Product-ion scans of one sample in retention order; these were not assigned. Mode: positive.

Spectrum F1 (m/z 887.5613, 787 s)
1. 887.574 [999]
2. 645.350 [137]
3. 633.496 [66]
4. 589.517 [77]
5. 518.320 [60]
6. 511.530 [56]
7. 495.141 [62]
8. 364.935 [58]
9. 320.105 [65]
10. 299.256 [233]
11. 295.013 [85]
12. 265.142 [68]
13. 263.013 [81]
14. 241.102 [68]
15. 233.224 [80]
16. 197.079 [81]
17. 123.079 [78]
18. 107.070 [66]

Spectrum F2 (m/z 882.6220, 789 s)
1. 833.664 [68]
2. 821.512 [64]
3. 738.430 [77]
4. 731.578 [71]
5. 672.308 [60]
6. 541.130 [62]
7. 524.474 [190]
8. 523.480 [300]
9. 451.195 [59]
10. 312.103 [72]
11. 300.258 [235]
12. 299.991 [73]
13. 299.255 [999]
14. 291.044 [59]
15. 284.993 [57]
16. 217.142 [65]
17. 217.106 [93]
18. 127.037 [57]

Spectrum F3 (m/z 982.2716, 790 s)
1. 504.114 [184]
2. 503.110 [326]
3. 430.087 [270]
4. 429.090 [532]
5. 415.034 [297]
6. 361.027 [186]
7. 359.029 [506]
8. 356.071 [218]
9. 355.070 [930]
10. 300.060 [276]
11. 299.063 [999]
12. 295.102 [192]
13. 281.050 [228]
14. 240.094 [212]
15. 239.095 [684]
16. 225.044 [385]
17. 221.086 [246]
18. 167.057 [294]

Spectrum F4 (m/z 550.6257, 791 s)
1. 550.628 [999]
2. 495.128 [51]
3. 455.213 [51]
4. 394.364 [58]
5. 331.201 [48]
6. 323.138 [47]
7. 271.171 [59]
8. 271.096 [59]
9. 223.101 [54]
10. 217.117 [53]
11. 175.073 [53]
12. 173.089 [47]
13. 164.123 [64]
14. 151.074 [57]
15. 149.027 [46]
16. 133.100 [49]
17. 123.043 [53]
18. 114.090 [49]

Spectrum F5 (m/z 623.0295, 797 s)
1. 623.030 [997]
2. 558.014 [288]
3. 540.007 [999]
4. 478.991 [81]
5. 477.981 [435]
6. 475.993 [185]
7. 455.989 [160]
8. 415.975 [151]
9. 413.980 [174]
10. 395.963 [80]
11. 393.969 [178]
12. 373.965 [130]
13. 354.934 [83]
14. 351.961 [157]
15. 331.953 [172]
16. 291.936 [91]
17. 289.943 [81]
18. 269.945 [95]

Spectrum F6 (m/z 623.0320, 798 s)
1. 623.033 [999]
2. 559.029 [71]
3. 558.018 [292]
4. 541.019 [61]
5. 540.005 [742]
6. 477.989 [258]
7. 475.988 [99]
8. 456.988 [57]
9. 455.992 [157]
10. 415.965 [128]
11. 413.977 [174]
12. 393.973 [323]
13. 354.940 [57]
14. 331.952 [101]
15. 311.945 [83]
16. 290.929 [72]
17. 289.943 [86]
18. 274.926 [66]

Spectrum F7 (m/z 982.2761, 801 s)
1. 504.107 [184]
2. 503.109 [245]
3. 430.090 [192]
4. 429.089 [584]
5. 415.034 [256]
6. 360.024 [216]
7. 359.025 [458]
8. 356.070 [307]
9. 355.071 [854]
10. 301.061 [222]
11. 300.058 [331]
12. 299.062 [999]
13. 281.051 [246]
14. 241.090 [139]
15. 240.094 [262]
16. 239.095 [720]
17. 225.041 [293]
18. 167.056 [400]

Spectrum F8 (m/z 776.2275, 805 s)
1. 429.089 [211]
2. 373.084 [114]
3. 371.100 [324]
4. 360.028 [145]
5. 359.028 [453]
6. 357.069 [170]
7. 356.070 [269]
8. 355.069 [999]
9. 341.015 [89]
10. 301.060 [89]
11. 300.063 [160]
12. 299.062 [558]
13. 297.082 [88]
14. 285.010 [184]
15. 281.053 [116]
16. 225.044 [129]
17. 223.063 [395]
18. 167.055 [122]

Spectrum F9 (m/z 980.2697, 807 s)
1. 505.113 [173]
2. 504.112 [195]
3. 503.105 [457]
4. 431.085 [225]
5. 430.088 [247]
6. 429.089 [687]
7. 416.039 [190]
8. 415.039 [502]
9. 360.032 [164]
10. 359.030 [329]
11. 357.069 [203]
12. 356.073 [185]
13. 355.071 [612]
14. 300.064 [449]
15. 299.061 [999]
16. 239.095 [596]
17. 225.044 [298]
18. 167.055 [255]

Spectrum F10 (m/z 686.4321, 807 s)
1. 686.437 [999]
2. 683.055 [24]
3. 666.488 [25]
4. 618.490 [21]
5. 617.501 [34]
6. 610.397 [26]
7. 553.341 [23]
8. 455.305 [25]
9. 398.040 [24]
10. 355.135 [24]
11. 284.991 [27]
12. 240.908 [23]
13. 217.051 [26]
14. 206.092 [24]
15. 190.992 [22]
16. 147.106 [22]
17. 133.068 [31]
18. 112.083 [25]

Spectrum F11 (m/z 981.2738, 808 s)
1. 505.107 [177]
2. 504.100 [189]
3. 503.104 [303]
4. 431.084 [205]
5. 430.090 [297]
6. 429.089 [684]
7. 415.036 [262]
8. 360.029 [211]
9. 359.027 [603]
10. 356.074 [225]
11. 355.069 [793]
12. 300.063 [366]
13. 299.061 [999]
14. 281.052 [213]
15. 239.095 [550]
16. 225.040 [359]
17. 221.086 [242]
18. 167.055 [520]

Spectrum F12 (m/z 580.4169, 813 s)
1. 580.417 [999]
2. 538.489 [59]
3. 517.351 [62]
4. 405.287 [62]
5. 380.241 [122]
6. 362.225 [64]
7. 324.351 [55]
8. 314.008 [58]
9. 297.269 [78]
10. 296.253 [75]
11. 282.277 [75]
12. 263.025 [82]
13. 229.105 [63]
14. 226.176 [72]
15. 180.167 [79]
16. 167.139 [56]
17. 146.998 [67]
18. 133.090 [52]

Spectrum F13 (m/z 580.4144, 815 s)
1. 580.418 [999]
2. 562.391 [51]
3. 381.245 [64]
4. 380.241 [184]
5. 380.138 [38]
6. 380.107 [45]
7. 308.050 [38]
8. 306.998 [38]
9. 299.286 [44]
10. 282.272 [40]
11. 282.093 [39]
12. 263.038 [45]
13. 247.015 [40]
14. 182.203 [41]
15. 178.128 [39]
16. 149.068 [38]
17. 125.018 [49]
18. 97.062 [45]

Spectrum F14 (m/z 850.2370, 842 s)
1. 445.113 [111]
2. 431.088 [91]
3. 429.090 [301]
4. 373.088 [129]
5. 372.103 [96]
6. 371.102 [348]
7. 360.032 [115]
8. 359.029 [258]
9. 357.063 [215]
10. 356.070 [358]
11. 355.069 [999]
12. 299.063 [305]
13. 297.079 [118]
14. 285.012 [122]
15. 281.048 [151]
16. 225.045 [82]
17. 223.062 [239]
18. 167.054 [153]

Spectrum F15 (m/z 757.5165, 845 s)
1. 757.511 [999]
2. 691.505 [75]
3. 629.006 [94]
4. 550.403 [76]
5. 488.868 [119]
6. 475.319 [84]
7. 420.885 [199]
8. 414.874 [82]
9. 369.180 [66]
10. 352.904 [173]
11. 303.024 [66]
12. 289.977 [66]
13. 284.919 [85]
14. 233.173 [176]
15. 226.950 [217]
16. 216.921 [90]
17. 197.078 [96]
18. 175.134 [64]

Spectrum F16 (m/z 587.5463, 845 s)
1. 587.543 [999]
2. 585.453 [87]
3. 584.528 [85]
4. 449.310 [98]
5. 401.025 [86]
6. 391.092 [89]
7. 385.175 [107]
8. 383.179 [82]
9. 352.074 [75]
10. 343.099 [84]
11. 315.199 [130]
12. 251.033 [86]
13. 200.979 [74]
14. 200.953 [93]
15. 190.964 [93]
16. 177.039 [74]
17. 154.971 [85]
18. 147.003 [88]

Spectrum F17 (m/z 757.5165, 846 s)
1. 757.514 [999]
2. 691.529 [46]
3. 691.482 [46]
4. 640.104 [49]
5. 623.062 [47]
6. 605.351 [43]
7. 486.959 [45]
8. 484.925 [44]
9. 420.889 [150]
10. 362.929 [103]
11. 352.897 [110]
12. 258.989 [54]
13. 253.135 [51]
14. 251.029 [44]
15. 233.175 [47]
16. 226.950 [263]
17. 216.925 [119]
18. 117.091 [68]

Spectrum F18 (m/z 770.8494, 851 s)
1. 498.906 [39]
2. 430.913 [169]
3. 362.924 [327]
4. 294.935 [59]
5. 227.953 [43]
6. 226.951 [999]
7. 158.964 [95]

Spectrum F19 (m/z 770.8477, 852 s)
1. 430.911 [148]
2. 362.925 [242]
3. 294.940 [67]
4. 227.956 [44]
5. 226.951 [999]
6. 158.963 [138]

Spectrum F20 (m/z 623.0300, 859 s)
1. 623.031 [939]
2. 559.022 [55]
3. 558.018 [300]
4. 541.011 [128]
5. 540.004 [999]
6. 477.993 [361]
7. 475.991 [179]
8. 457.984 [69]
9. 455.984 [115]
10. 415.974 [141]
11. 413.978 [130]
12. 393.971 [144]
13. 351.958 [59]
14. 333.949 [56]
15. 331.950 [110]
16. 329.956 [55]
17. 291.938 [59]
18. 289.943 [75]

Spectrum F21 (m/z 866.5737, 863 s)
1. 783.534 [64]
2. 782.529 [75]
3. 632.064 [57]
4. 565.509 [138]
5. 564.507 [584]
6. 563.506 [999]
7. 441.227 [49]
8. 436.092 [65]
9. 305.075 [49]
10. 304.083 [77]
11. 249.077 [48]
12. 220.042 [81]
13. 206.104 [77]
14. 188.090 [141]
15. 166.098 [54]
16. 140.068 [50]
17. 97.103 [57]
18. 95.081 [49]

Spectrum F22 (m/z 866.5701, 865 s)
1. 813.978 [67]
2. 783.546 [89]
3. 782.538 [65]
4. 639.148 [67]
5. 566.509 [119]
6. 565.500 [151]
7. 564.496 [390]
8. 563.499 [999]
9. 548.970 [69]
10. 487.161 [75]
11. 454.114 [75]
12. 294.869 [93]
13. 244.122 [63]
14. 239.232 [79]
15. 220.038 [81]
16. 189.093 [73]
17. 188.087 [173]
18. 173.088 [73]

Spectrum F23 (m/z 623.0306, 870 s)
1. 623.031 [999]
2. 559.020 [55]
3. 558.018 [254]
4. 541.008 [119]
5. 540.005 [870]
6. 477.989 [326]
7. 475.993 [217]
8. 457.982 [58]
9. 455.988 [197]
10. 415.973 [137]
11. 413.977 [156]
12. 393.970 [230]
13. 391.974 [55]
14. 351.960 [102]
15. 333.948 [58]
16. 331.953 [133]
17. 289.944 [91]
18. 269.936 [65]

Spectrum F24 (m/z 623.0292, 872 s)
1. 623.031 [999]
2. 559.018 [47]
3. 558.016 [255]
4. 541.008 [95]
5. 540.005 [839]
6. 478.978 [44]
7. 477.987 [351]
8. 475.992 [188]
9. 455.986 [168]
10. 415.972 [133]
11. 413.977 [131]
12. 393.967 [193]
13. 353.952 [50]
14. 351.956 [84]
15. 331.950 [118]
16. 289.944 [68]
17. 269.935 [56]
18. 125.991 [47]

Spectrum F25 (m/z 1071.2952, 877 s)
1. 1024.284 [77]
2. 872.956 [74]
3. 863.269 [73]
4. 729.173 [148]
5. 700.896 [86]
6. 665.167 [102]
7. 657.650 [92]
8. 630.043 [90]
9. 589.500 [79]
10. 567.139 [174]
11. 406.075 [109]
12. 405.080 [453]
13. 321.142 [76]
14. 261.033 [89]
15. 244.039 [109]
16. 243.023 [999]
17. 225.021 [80]
18. 169.123 [85]

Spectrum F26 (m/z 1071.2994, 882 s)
1. 966.910 [64]
2. 755.491 [63]
3. 753.469 [64]
4. 729.205 [62]
5. 636.530 [62]
6. 567.137 [246]
7. 550.972 [67]
8. 548.070 [61]
9. 532.100 [63]
10. 423.093 [64]
11. 405.087 [433]
12. 300.195 [69]
13. 261.155 [66]
14. 261.039 [82]
15. 243.028 [999]
16. 173.045 [61]
17. 136.073 [80]
18. 127.042 [92]

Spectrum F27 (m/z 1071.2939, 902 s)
1. 875.653 [41]
2. 865.170 [31]
3. 729.181 [35]
4. 622.027 [53]
5. 568.136 [39]
6. 567.130 [151]
7. 406.077 [102]
8. 405.078 [443]
9. 301.160 [33]
10. 261.036 [97]
11. 244.028 [69]
12. 243.026 [999]
13. 225.009 [47]
14. 145.048 [46]
15. 98.984 [110]
16. 97.027 [39]

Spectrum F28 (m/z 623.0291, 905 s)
1. 623.032 [999]
2. 559.023 [47]
3. 558.017 [278]
4. 541.009 [103]
5. 540.007 [901]
6. 478.988 [51]
7. 477.989 [335]
8. 475.993 [235]
9. 457.985 [65]
10. 455.988 [209]
11. 415.974 [171]
12. 413.978 [158]
13. 393.969 [204]
14. 351.961 [92]
15. 333.949 [47]
16. 331.952 [110]
17. 290.929 [50]
18. 289.944 [60]

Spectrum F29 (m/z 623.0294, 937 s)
1. 623.032 [995]
2. 558.016 [325]
3. 541.008 [102]
4. 540.006 [999]
5. 478.990 [53]
6. 477.989 [356]
7. 475.993 [253]
8. 457.981 [61]
9. 455.988 [207]
10. 415.974 [145]
11. 413.976 [176]
12. 393.971 [270]
13. 373.967 [55]
14. 351.960 [95]
15. 331.955 [147]
16. 329.958 [59]
17. 290.928 [53]
18. 289.945 [71]

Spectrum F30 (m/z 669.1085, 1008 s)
1. 623.026 [103]
2. 622.032 [999]
3. 579.222 [85]
4. 556.214 [65]
5. 540.018 [160]
6. 508.593 [63]
7. 477.977 [77]
8. 450.161 [65]
9. 420.889 [59]
10. 420.067 [72]
11. 362.012 [55]
12. 326.073 [58]
13. 324.049 [60]
14. 219.076 [61]
15. 187.115 [56]
16. 153.046 [95]
17. 152.055 [209]
18. 112.050 [873]

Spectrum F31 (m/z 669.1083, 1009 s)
1. 623.035 [74]
2. 622.199 [53]
3. 622.154 [81]
4. 622.024 [999]
5. 540.004 [99]
6. 496.676 [48]
7. 416.798 [60]
8. 387.889 [52]
9. 324.061 [82]
10. 306.052 [83]
11. 290.971 [45]
12. 290.865 [55]
13. 289.951 [51]
14. 289.028 [48]
15. 288.939 [58]
16. 265.035 [47]
17. 152.056 [163]
18. 112.050 [351]

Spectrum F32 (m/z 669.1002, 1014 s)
1. 623.029 [219]
2. 622.028 [999]
3. 558.009 [74]
4. 540.012 [90]
5. 522.017 [44]
6. 518.064 [44]
7. 457.882 [63]
8. 442.030 [49]
9. 333.951 [56]
10. 306.085 [50]
11. 306.047 [58]
12. 181.084 [43]
13. 152.055 [216]
14. 150.080 [44]
15. 136.060 [134]
16. 112.050 [344]
17. 112.031 [80]
18. 97.030 [59]

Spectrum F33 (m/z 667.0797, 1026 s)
1. 623.035 [103]
2. 622.033 [999]
3. 605.706 [53]
4. 561.826 [52]
5. 557.997 [73]
6. 509.079 [59]
7. 486.569 [70]
8. 483.864 [52]
9. 477.984 [57]
10. 441.941 [52]
11. 420.080 [179]
12. 373.028 [52]
13. 324.009 [81]
14. 306.040 [67]
15. 282.077 [50]
16. 259.178 [55]
17. 240.895 [52]
18. 152.057 [182]

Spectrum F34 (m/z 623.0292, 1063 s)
1. 623.032 [999]
2. 559.022 [40]
3. 558.017 [291]
4. 541.009 [112]
5. 540.006 [832]
6. 478.994 [41]
7. 477.990 [350]
8. 475.994 [196]
9. 457.984 [67]
10. 455.987 [173]
11. 415.974 [118]
12. 413.977 [113]
13. 393.971 [195]
14. 353.958 [51]
15. 351.961 [86]
16. 331.956 [99]
17. 329.958 [40]
18. 289.944 [71]

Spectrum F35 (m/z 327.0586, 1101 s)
1. 323.189 [68]
2. 310.093 [57]
3. 305.176 [61]
4. 286.081 [56]
5. 281.066 [53]
6. 264.130 [57]
7. 224.943 [64]
8. 198.126 [59]
9. 193.098 [62]
10. 178.086 [74]
11. 176.997 [96]
12. 175.100 [56]
13. 158.986 [54]
14. 141.097 [70]
15. 139.003 [63]
16. 136.061 [999]
17. 112.050 [718]
18. 99.048 [63]

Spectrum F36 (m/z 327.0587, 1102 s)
1. 310.040 [69]
2. 298.130 [78]
3. 288.029 [94]
4. 273.068 [77]
5. 271.991 [75]
6. 268.076 [69]
7. 226.073 [83]
8. 199.065 [76]
9. 178.998 [104]
10. 178.022 [81]
11. 176.997 [112]
12. 152.054 [73]
13. 151.045 [75]
14. 150.054 [72]
15. 136.061 [999]
16. 112.050 [650]
17. 105.049 [110]
18. 97.026 [81]

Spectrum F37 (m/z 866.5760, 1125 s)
1. 736.292 [76]
2. 707.827 [77]
3. 673.786 [89]
4. 622.022 [90]
5. 566.507 [77]
6. 565.519 [84]
7. 564.503 [397]
8. 563.503 [999]
9. 540.258 [73]
10. 538.140 [84]
11. 506.121 [91]
12. 362.104 [78]
13. 305.079 [93]
14. 243.147 [78]
15. 236.100 [76]
16. 220.036 [147]
17. 206.103 [108]
18. 122.064 [75]

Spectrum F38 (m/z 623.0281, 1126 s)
1. 623.032 [999]
2. 558.017 [324]
3. 541.008 [131]
4. 540.006 [950]
5. 478.985 [55]
6. 477.988 [351]
7. 475.995 [248]
8. 457.986 [74]
9. 455.986 [209]
10. 415.972 [126]
11. 413.976 [157]
12. 393.971 [214]
13. 351.961 [83]
14. 331.953 [129]
15. 291.939 [61]
16. 290.926 [59]
17. 289.941 [86]
18. 287.948 [63]

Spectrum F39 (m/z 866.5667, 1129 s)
1. 766.541 [65]
2. 565.530 [73]
3. 565.493 [90]
4. 564.505 [527]
5. 563.499 [999]
6. 459.142 [85]
7. 405.174 [81]
8. 397.037 [65]
9. 369.246 [83]
10. 309.105 [77]
11. 297.357 [70]
12. 286.068 [98]
13. 274.952 [106]
14. 230.141 [69]
15. 180.888 [65]
16. 174.101 [67]
17. 164.008 [87]
18. 152.049 [87]

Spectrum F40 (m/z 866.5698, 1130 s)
1. 830.568 [119]
2. 782.527 [111]
3. 565.507 [148]
4. 564.506 [903]
5. 563.501 [999]
6. 560.188 [98]
7. 531.081 [82]
8. 478.095 [81]
9. 405.153 [113]
10. 356.125 [81]
11. 307.037 [86]
12. 239.234 [181]
13. 220.039 [161]
14. 211.135 [94]
15. 188.087 [159]
16. 164.917 [92]
17. 152.057 [90]
18. 149.131 [82]

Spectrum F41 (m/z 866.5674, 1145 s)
1. 783.522 [31]
2. 782.526 [44]
3. 565.503 [144]
4. 564.506 [415]
5. 563.505 [999]
6. 532.312 [40]
7. 304.076 [67]
8. 281.153 [35]
9. 239.237 [54]
10. 220.034 [34]
11. 206.104 [51]
12. 188.091 [123]
13. 123.115 [44]

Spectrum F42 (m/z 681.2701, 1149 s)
1. 681.276 [999]
2. 635.278 [48]
3. 591.288 [149]
4. 589.255 [50]
5. 546.285 [51]
6. 545.278 [129]
7. 537.479 [108]
8. 535.507 [46]
9. 428.009 [48]
10. 397.155 [46]
11. 385.086 [44]
12. 287.147 [46]
13. 267.167 [45]
14. 173.081 [64]
15. 172.084 [45]
16. 144.078 [47]
17. 143.093 [47]
18. 107.088 [58]

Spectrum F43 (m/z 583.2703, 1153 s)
1. 583.272 [999]
2. 558.013 [225]
3. 537.276 [47]
4. 356.104 [63]
5. 340.238 [48]
6. 335.310 [49]
7. 303.073 [64]
8. 282.296 [63]
9. 275.149 [50]
10. 239.135 [45]
11. 219.037 [53]
12. 210.188 [49]
13. 209.073 [45]
14. 183.069 [48]
15. 175.077 [55]
16. 166.134 [47]
17. 166.030 [47]
18. 97.065 [69]

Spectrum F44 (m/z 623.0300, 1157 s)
1. 623.031 [999]
2. 559.020 [46]
3. 558.013 [271]
4. 541.006 [119]
5. 540.004 [951]
6. 477.988 [366]
7. 475.994 [203]
8. 457.981 [71]
9. 455.987 [207]
10. 415.971 [142]
11. 413.978 [168]
12. 395.966 [45]
13. 393.969 [215]
14. 353.954 [48]
15. 351.958 [85]
16. 331.952 [106]
17. 291.937 [44]
18. 289.943 [62]

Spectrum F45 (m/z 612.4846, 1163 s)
1. 609.450 [139]
2. 593.347 [79]
3. 433.022 [77]
4. 376.270 [90]
5. 369.261 [80]
6. 358.265 [283]
7. 341.255 [236]
8. 340.248 [999]
9. 323.254 [102]
10. 322.241 [527]
11. 255.134 [74]
12. 237.220 [109]
13. 226.213 [131]
14. 210.193 [101]
15. 209.188 [359]
16. 191.177 [112]
17. 132.064 [238]
18. 114.052 [89]

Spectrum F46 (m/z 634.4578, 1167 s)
1. 632.396 [458]
2. 631.319 [627]
3. 537.911 [388]
4. 493.421 [999]
5. 380.277 [677]
6. 380.248 [850]
7. 353.176 [363]
8. 321.238 [834]
9. 285.237 [380]
10. 270.104 [380]
11. 243.144 [396]
12. 212.213 [409]
13. 211.204 [495]
14. 211.088 [404]
15. 209.195 [598]
16. 196.070 [384]
17. 135.120 [425]
18. 95.083 [466]

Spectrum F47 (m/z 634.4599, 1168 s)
1. 634.469 [999]
2. 496.449 [123]
3. 493.425 [359]
4. 381.207 [67]
5. 380.237 [211]
6. 337.252 [95]
7. 319.231 [104]
8. 317.209 [70]
9. 308.061 [90]
10. 299.173 [69]
11. 287.165 [72]
12. 281.248 [101]
13. 242.290 [84]
14. 213.112 [70]
15. 180.116 [68]
16. 178.059 [74]
17. 155.089 [94]
18. 109.028 [104]

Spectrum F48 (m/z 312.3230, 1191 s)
1. 312.325 [999]
2. 295.162 [36]
3. 270.136 [45]
4. 269.290 [39]
5. 269.159 [33]
6. 266.142 [48]
7. 250.165 [34]
8. 199.066 [36]
9. 183.219 [33]
10. 174.103 [33]
11. 166.051 [43]
12. 153.075 [45]
13. 129.068 [33]
14. 123.113 [39]
15. 120.083 [34]
16. 107.087 [36]
17. 102.093 [100]
18. 101.062 [41]

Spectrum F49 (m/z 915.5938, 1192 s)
1. 915.605 [999]
2. 878.553 [38]
3. 646.323 [28]
4. 645.347 [66]
5. 553.511 [70]
6. 552.512 [88]
7. 329.285 [32]
8. 328.293 [69]
9. 327.295 [162]
10. 326.065 [91]
11. 309.048 [37]
12. 301.167 [26]
13. 300.256 [123]
14. 299.255 [117]
15. 251.160 [23]
16. 213.143 [24]
17. 163.114 [37]
18. 145.048 [34]

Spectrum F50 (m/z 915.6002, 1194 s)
1. 915.601 [999]
2. 673.373 [19]
3. 646.353 [26]
4. 645.350 [46]
5. 553.520 [33]
6. 552.503 [63]
7. 551.504 [103]
8. 329.290 [17]
9. 328.294 [73]
10. 327.285 [69]
11. 326.062 [59]
12. 308.051 [19]
13. 306.056 [20]
14. 301.262 [19]
15. 300.261 [62]
16. 299.260 [151]
17. 290.044 [51]
18. 145.047 [18]

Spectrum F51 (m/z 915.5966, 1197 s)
1. 915.603 [999]
2. 673.379 [39]
3. 646.343 [12]
4. 645.346 [74]
5. 553.511 [46]
6. 552.505 [103]
7. 551.501 [44]
8. 329.296 [26]
9. 328.289 [40]
10. 327.287 [82]
11. 326.057 [44]
12. 301.273 [16]
13. 300.260 [57]
14. 299.257 [63]
15. 196.178 [7]
16. 196.066 [8]
17. 145.051 [14]
18. 109.097 [8]

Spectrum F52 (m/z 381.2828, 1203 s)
1. 381.281 [568]
2. 337.229 [187]
3. 336.227 [999]
4. 336.090 [98]
5. 322.208 [74]
6. 292.175 [253]
7. 291.170 [762]
8. 279.170 [171]
9. 265.164 [82]
10. 236.123 [108]
11. 234.113 [274]
12. 225.163 [118]
13. 194.080 [66]
14. 182.123 [115]
15. 179.068 [71]
16. 126.091 [200]
17. 112.077 [180]
18. 101.073 [84]

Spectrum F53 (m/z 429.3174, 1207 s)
1. 429.318 [999]
2. 427.303 [268]
3. 427.250 [63]
4. 387.288 [64]
5. 382.230 [72]
6. 369.257 [78]
7. 365.229 [61]
8. 361.139 [64]
9. 312.213 [64]
10. 300.126 [96]
11. 238.178 [64]
12. 209.014 [62]
13. 198.856 [62]
14. 185.125 [64]
15. 176.035 [66]
16. 158.965 [130]
17. 143.116 [60]
18. 103.015 [94]

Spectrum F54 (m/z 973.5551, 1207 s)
1. 971.665 [45]
2. 918.633 [45]
3. 917.616 [138]
4. 916.605 [583]
5. 915.604 [999]
6. 837.289 [47]
7. 834.402 [35]
8. 734.476 [45]
9. 645.326 [74]
10. 616.123 [37]
11. 396.986 [47]
12. 386.040 [36]
13. 369.210 [42]
14. 282.977 [43]
15. 276.133 [50]
16. 247.074 [48]
17. 204.101 [39]
18. 197.014 [38]

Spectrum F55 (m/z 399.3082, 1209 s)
1. 399.306 [999]
2. 397.291 [78]
3. 341.250 [60]
4. 336.244 [63]
5. 291.176 [144]
6. 263.003 [55]
7. 254.064 [55]
8. 243.068 [50]
9. 228.139 [49]
10. 223.152 [65]
11. 210.126 [57]
12. 202.143 [46]
13. 170.993 [49]
14. 168.103 [48]
15. 152.080 [46]
16. 139.077 [75]
17. 136.123 [79]
18. 123.076 [54]

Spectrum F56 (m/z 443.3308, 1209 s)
1. 441.313 [766]
2. 439.249 [782]
3. 383.236 [999]
4. 314.085 [799]
5. 283.018 [857]
6. 262.017 [749]
7. 254.104 [716]
8. 251.030 [774]
9. 236.988 [691]
10. 218.999 [691]
11. 203.149 [674]
12. 196.023 [741]
13. 184.975 [807]
14. 181.032 [699]
15. 175.093 [666]
16. 140.955 [699]
17. 128.960 [965]
18. 107.088 [915]

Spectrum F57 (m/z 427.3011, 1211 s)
1. 427.302 [999]
2. 388.183 [77]
3. 387.170 [71]
4. 357.153 [100]
5. 351.185 [76]
6. 301.173 [74]
7. 298.160 [124]
8. 270.176 [62]
9. 257.189 [68]
10. 247.131 [78]
11. 238.140 [77]
12. 237.109 [110]
13. 191.062 [83]
14. 175.031 [69]
15. 166.082 [67]
16. 158.967 [79]
17. 157.018 [68]
18. 113.104 [66]

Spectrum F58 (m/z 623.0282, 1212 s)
1. 623.030 [999]
2. 621.421 [135]
3. 620.447 [127]
4. 558.014 [386]
5. 541.014 [127]
6. 540.005 [683]
7. 478.986 [111]
8. 477.990 [478]
9. 475.998 [282]
10. 455.995 [199]
11. 415.969 [102]
12. 393.969 [207]
13. 352.894 [114]
14. 351.955 [137]
15. 331.951 [155]
16. 226.952 [336]
17. 216.924 [294]
18. 158.962 [112]

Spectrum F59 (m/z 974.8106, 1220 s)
1. 915.602 [48]
2. 838.840 [97]
3. 770.848 [117]
4. 703.876 [56]
5. 702.867 [211]
6. 634.871 [224]
7. 568.893 [63]
8. 567.891 [73]
9. 566.889 [521]
10. 513.220 [48]
11. 498.903 [528]
12. 432.916 [54]
13. 431.917 [80]
14. 430.912 [999]
15. 362.926 [404]
16. 294.936 [136]
17. 226.951 [473]
18. 158.967 [71]

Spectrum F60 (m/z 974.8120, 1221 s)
1. 915.622 [42]
2. 770.855 [43]
3. 702.870 [115]
4. 634.873 [147]
5. 566.885 [256]
6. 498.898 [178]
7. 432.905 [47]
8. 431.917 [99]
9. 430.911 [838]
10. 420.896 [33]
11. 362.926 [669]
12. 352.906 [42]
13. 295.941 [35]
14. 294.940 [162]
15. 242.924 [47]
16. 228.962 [36]
17. 226.950 [999]
18. 158.964 [134]

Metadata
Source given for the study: Colostethus panamansis
MS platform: maXis
Setting: ventral skin
Medium: R2A broth
Extract: ethyl acetate
Title: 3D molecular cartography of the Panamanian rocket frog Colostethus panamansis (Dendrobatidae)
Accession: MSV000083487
